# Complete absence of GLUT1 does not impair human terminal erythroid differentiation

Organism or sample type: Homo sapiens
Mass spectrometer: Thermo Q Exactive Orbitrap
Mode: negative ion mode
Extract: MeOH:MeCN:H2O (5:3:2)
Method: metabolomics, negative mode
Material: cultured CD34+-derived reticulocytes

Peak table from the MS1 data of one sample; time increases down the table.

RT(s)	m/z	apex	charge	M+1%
225	299.0442	3.2e4	-	-
225	129.0179	2.9e4	-	-
225	114.0546	2.8e4	-	-
225	159.0287	2.8e4	-	-
225	156.0654	2.5e4	-	-
225	733.5505	2.5e4	-	-
225	147.9452	2.2e4	-	-
225	144.0653	2.0e4	-	-
225	315.0753	2.0e4	-	-
225	159.1014	1.9e4	-	-
225	169.8330	1.9e4	-	-
225	301.1655	1.7e4	-	-
225	150.9875	1.6e4	-	-
225	144.0442	1.6e4	-	-
225	84.0268	1.5e4	-	-
225	96.0075	1.4e4	-	-
225	157.0858	7.5e4	-	-
225	203.0223	6.8e4	-	-
225	199.1695	6.7e4	-	-
225	111.0185	6.4e4	-	-
225	129.0543	6.1e4	-	-
225	165.8362	5.2e4	-	-
225	163.8392	5.2e4	-	-
225	143.0700	5.1e4	-	-
225	127.8959	4.0e4	-	-
225	153.8673	4.0e4	-	-
225	192.9576	3.8e4	-	-
225	101.0229	3.8e4	-	-
225	231.1749	3.7e4	-	-
225	161.9342	3.6e4	-	-
225	235.9733	3.3e4	-	-
225	190.0136	3.1e4	-	-
225	225.0246	3.1e4	-	-
225	174.8861	3.0e4	-	-
225	269.2121	2.8e4	-	-
225	103.0385	2.8e4	-	-
225	185.1537	2.6e4	-	-
225	131.0699	2.6e4	-	-
225	213.1853	2.5e4	-	-
225	100.0025	2.5e4	-	-
225	201.9052	2.4e4	-	-
225	116.0702	2.3e4	-	-
225	314.0779	2.3e4	-	-
225	87.0436	2.1e4	-	-
225	122.0220	2.1e4	-	-
225	110.0233	1.4e4	-	-
226	131.0156	6.8e4	-	-
226	161.0444	6.3e4	-	-
226	88.0388	6.0e4	-	-
226	299.9115	5.4e4	-	-
226	130.0860	5.4e4	-	-
226	242.1758	3.9e4	-	-
226	261.0252	3.3e4	-	-
226	185.1173	3.1e4	-	-
226	315.8936	3.0e4	-	-
226	173.1172	2.8e4	-	-
226	95.0235	2.7e4	-	-
226	115.0022	2.7e4	-	-
226	145.0857	2.6e4	-	-
226	243.1598	2.5e4	-	-
226	151.0388	2.3e4	-	-
226	274.8887	2.2e4	-	-
226	118.0284	2.2e4	-	-
226	74.0231	2.0e4	-	-
226	155.0005	7.0e4	-	-
226	280.8660	6.7e4	-	-
226	301.9073	6.5e4	-	-
226	279.8701	6.3e4	-	-
226	482.2542	5.9e4	2	45
226	85.0062	5.6e4	-	-
226	436.8204	5.4e4	-	-
226	154.9175	5.3e4	-	-
226	103.0021	5.3e4	-	-
226	201.9486	5.1e4	-	-
226	100.9659	5.0e4	-	-
226	204.9407	4.9e4	-	-
226	241.9071	4.9e4	-	-
226	124.9669	4.8e4	-	-
226	179.9435	4.5e4	-	-
226	358.8437	4.1e4	-	-
226	101.0592	3.7e4	-	-
226	144.9733	3.7e4	-	-
226	78.9641	3.2e4	-	-
226	203.9444	3.0e4	-	-
226	342.8853	3.0e4	-	-
226	283.9179	2.9e4	-	-
226	282.9185	2.8e4	-	-
226	213.1490	2.7e4	-	-
226	299.8779	2.4e4	-	-
226	199.1331	2.3e4	-	-
226	224.9469	2.2e4	-	-
226	199.9530	2.1e4	-	-
226	344.8813	1.9e4	-	-
226	376.8558	6.7e4	1	31
226	296.8827	3.4e4	-	-
226	240.0766	2.7e4	-	-
226	141.9812	2.5e4	-	-
226	99.9699	2.4e4	-	-
226	294.8958	2.1e4	-	-
226	161.8884	2.1e4	-	-
